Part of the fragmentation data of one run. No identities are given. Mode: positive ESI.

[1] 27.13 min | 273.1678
• 58.064 <13>
• 62.929 <11>
• 111.044 <7>
• 120.044 <5>
• 121.103 <12>
• 127.101 <8>
• 157.090 <7>
• 158.059 <9>
• 159.069 <10>
• 160.073 <12>
• 161.078 <9>
• 172.077 <14>
• 172.988 <8>
• 273.168 <100>

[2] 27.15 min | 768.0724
• 89.000 <2>
• 90.976 <13>
• 102.076 <5>
• 135.003 <2>
• 150.088 <3>
• 156.957 <2>
• 158.962 <13>
• 164.987 <7>
• 172.117 <2>
• 174.126 <2>
• 177.051 <3>
• 179.001 <13>
• 180.978 <2>
• 226.952 <11>
• 254.045 <4>
• 287.146 <3>
• 292.930 <5>
• 301.211 <5>
• 302.188 <2>
• 351.986 <5>
• 360.150 <2>
• 362.927 <9>
• 400.835 <4>
• 430.918 <7>
• 496.899 <2>
• 498.900 <6>
• 564.473 <3>
• 566.890 <3>
• 628.583 <2>
• 668.861 <2>
• 670.601 <2>
• 723.186 <2>
• 752.701 <3>
• 766.218 <3>
• 766.569 <2>
• 768.072 <100>

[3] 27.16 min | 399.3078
• 59.060 <9>
• 81.018 <17>
• 95.037 <6>
• 128.959 <9>
• 144.998 <5>
• 156.083 <3>
• 158.964 <4>
• 162.130 <7>
• 164.106 <7>
• 165.119 <7>
• 167.091 <4>
• 182.102 <5>
• 194.114 <4>
• 195.119 <5>
• 197.020 <5>
• 199.139 <6>
• 217.110 <6>
• 326.287 <12>
• 333.272 <4>
• 339.131 <5>
• 339.179 <4>
• 340.196 <7>
• 340.302 <5>
• 355.216 <6>
• 368.189 <6>
• 369.795 <7>
• 399.307 <100>

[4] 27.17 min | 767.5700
• 57.069 <4>
• 81.034 <2>
• 86.105 <2>
• 90.976 <4>
• 102.073 <2>
• 109.015 <3>
• 113.130 <3>
• 158.964 <4>
• 165.984 <2>
• 176.063 <3>
• 180.100 <3>
• 184.981 <2>
• 224.942 <2>
• 328.192 <2>
• 373.265 <2>
• 432.303 <2>
• 463.200 <2>
• 520.436 <2>
• 564.128 <3>
• 597.498 <2>
• 656.135 <4>
• 702.858 <2>
• 707.962 <3>
• 708.474 <3>
• 724.847 <3>
• 757.906 <2>
• 758.437 <2>
• 765.711 <2>
• 765.793 <4>
• 767.570 <100>

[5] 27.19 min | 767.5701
• 59.051 <4>
• 71.085 <3>
• 90.976 <5>
• 120.985 <2>
• 133.016 <2>
• 148.001 <2>
• 156.952 <2>
• 179.000 <7>
• 189.141 <3>
• 231.058 <3>
• 233.172 <4>
• 250.109 <5>
• 252.174 <2>
• 362.930 <2>
• 431.919 <3>
• 496.330 <3>
• 497.095 <2>
• 498.900 <2>
• 569.486 <3>
• 631.006 <2>
• 631.060 <2>
• 699.546 <4>
• 723.700 <2>
• 765.515 <5>
• 765.705 <3>
• 765.814 <2>
• 767.571 <100>

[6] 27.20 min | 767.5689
• 90.976 <3>
• 102.126 <3>
• 156.954 <3>
• 158.967 <2>
• 165.113 <3>
• 174.127 <3>
• 177.076 <4>
• 185.121 <2>
• 187.037 <3>
• 194.113 <4>
• 217.049 <2>
• 224.940 <5>
• 226.951 <6>
• 239.994 <2>
• 292.929 <3>
• 331.220 <2>
• 362.932 <2>
• 404.917 <2>
• 429.298 <1>
• 432.920 <2>
• 488.318 <2>
• 516.345 <2>
• 584.449 <2>
• 634.148 <2>
• 670.528 <2>
• 677.420 <2>
• 681.555 <2>
• 702.581 <1>
• 721.636 <2>
• 732.544 <2>
• 737.344 <2>
• 765.699 <3>
• 765.837 <2>
• 767.572 <100>

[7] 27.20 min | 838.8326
• 71.085 <4>
• 90.977 <100>
• 138.092 <6>
• 158.965 <11>
• 164.984 <5>
• 173.078 <6>
• 224.987 <7>
• 226.952 <94>
• 227.951 <4>
• 241.040 <5>
• 285.925 <5>
• 294.937 <15>
• 295.010 <5>
• 298.027 <6>
• 331.208 <4>
• 337.202 <4>
• 362.926 <36>
• 373.170 <10>
• 385.959 <5>
• 394.254 <6>
• 430.914 <38>
• 447.292 <4>
• 518.062 <4>
• 635.873 <5>
• 806.112 <5>
• 806.531 <5>
• 836.782 <8>

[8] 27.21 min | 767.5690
• 101.072 <2>
• 156.953 <2>
• 166.168 <1>
• 179.001 <1>
• 194.995 <2>
• 210.112 <3>
• 224.940 <2>
• 226.951 <1>
• 343.279 <1>
• 359.176 <2>
• 360.913 <1>
• 362.934 <1>
• 401.201 <1>
• 428.914 <1>
• 430.250 <2>
• 463.203 <2>
• 493.284 <1>
• 496.889 <1>
• 525.858 <2>
• 563.186 <1>
• 564.255 <1>
• 571.042 <3>
• 612.911 <2>
• 661.441 <1>
• 694.498 <1>
• 757.087 <1>
• 765.493 <1>
• 765.717 <2>
• 765.795 <2>
• 767.570 <100>

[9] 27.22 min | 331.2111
• 57.069 <19>
• 74.098 <16>
• 93.070 <10>
• 98.984 <7>
• 134.099 <6>
• 135.101 <6>
• 143.074 <12>
• 144.080 <13>
• 156.084 <8>
• 158.097 <7>
• 164.070 <8>
• 174.134 <9>
• 184.112 <11>
• 189.077 <12>
• 194.116 <17>
• 195.104 <9>
• 197.080 <11>
• 205.084 <8>
• 207.117 <7>
• 222.132 <11>
• 246.127 <7>
• 247.155 <8>
• 261.136 <14>
• 261.152 <12>
• 285.141 <10>
• 286.149 <16>
• 301.171 <7>
• 302.172 <10>
• 314.172 <8>
• 315.393 <6>
• 316.190 <8>
• 331.210 <100>

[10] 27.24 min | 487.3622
• 60.081 <6>
• 81.019 <9>
• 94.026 <5>
• 120.090 <7>
• 124.021 <4>
• 134.099 <5>
• 139.075 <5>
• 150.090 <6>
• 165.113 <14>
• 166.119 <3>
• 176.066 <3>
• 180.105 <3>
• 194.116 <6>
• 195.114 <7>
• 210.110 <5>
• 216.927 <2>
• 221.116 <3>
• 234.126 <6>
• 256.215 <3>
• 278.240 <5>
• 292.206 <4>
• 304.287 <3>
• 316.109 <4>
• 332.245 <3>
• 333.146 <3>
• 337.162 <4>
• 340.187 <3>
• 373.281 <3>
• 389.309 <3>
• 401.302 <5>
• 414.280 <4>
• 444.361 <3>
• 449.416 <3>
• 470.381 <3>
• 485.503 <5>
• 487.359 <100>

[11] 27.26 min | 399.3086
• 62.981 <8>
• 81.018 <10>
• 85.998 <7>
• 90.976 <7>
• 94.030 <9>
• 101.073 <7>
• 101.095 <3>
• 108.041 <14>
• 113.062 <5>
• 117.090 <4>
• 123.067 <5>
• 130.033 <4>
• 131.071 <6>
• 157.095 <3>
• 158.098 <4>
• 174.132 <10>
• 183.105 <5>
• 192.100 <3>
• 193.102 <5>
• 194.118 <6>
• 198.125 <6>
• 199.135 <2>
• 263.053 <6>
• 265.964 <4>
• 327.170 <3>
• 339.191 <4>
• 367.178 <6>
• 399.309 <100>

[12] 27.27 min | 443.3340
• 69.069 <6>
• 90.974 <9>
• 117.058 <7>
• 134.095 <4>
• 158.097 <5>
• 158.968 <7>
• 159.116 <3>
• 170.094 <5>
• 172.115 <6>
• 174.051 <6>
• 179.087 <4>
• 182.098 <11>
• 214.165 <6>
• 238.963 <4>
• 241.044 <6>
• 243.060 <6>
• 261.130 <5>
• 274.156 <6>
• 303.163 <7>
• 309.173 <3>
• 316.187 <7>
• 337.173 <4>
• 377.231 <3>
• 414.308 <6>
• 428.865 <6>
• 443.334 <100>

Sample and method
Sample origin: Pseudomonas aeruginosa
Mass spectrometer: timsTOF Pro
Preparation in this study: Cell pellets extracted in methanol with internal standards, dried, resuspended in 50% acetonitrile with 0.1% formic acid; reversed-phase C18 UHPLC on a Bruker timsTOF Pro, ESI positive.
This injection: material: bacterial cell pellet; medium: LB medium; method: reversed-phase C18 LC-MS, ESI positive, timsTOF Pro; strain: isolate MHH16563; extract: methanol; time: grown to OD600 about 2
Project: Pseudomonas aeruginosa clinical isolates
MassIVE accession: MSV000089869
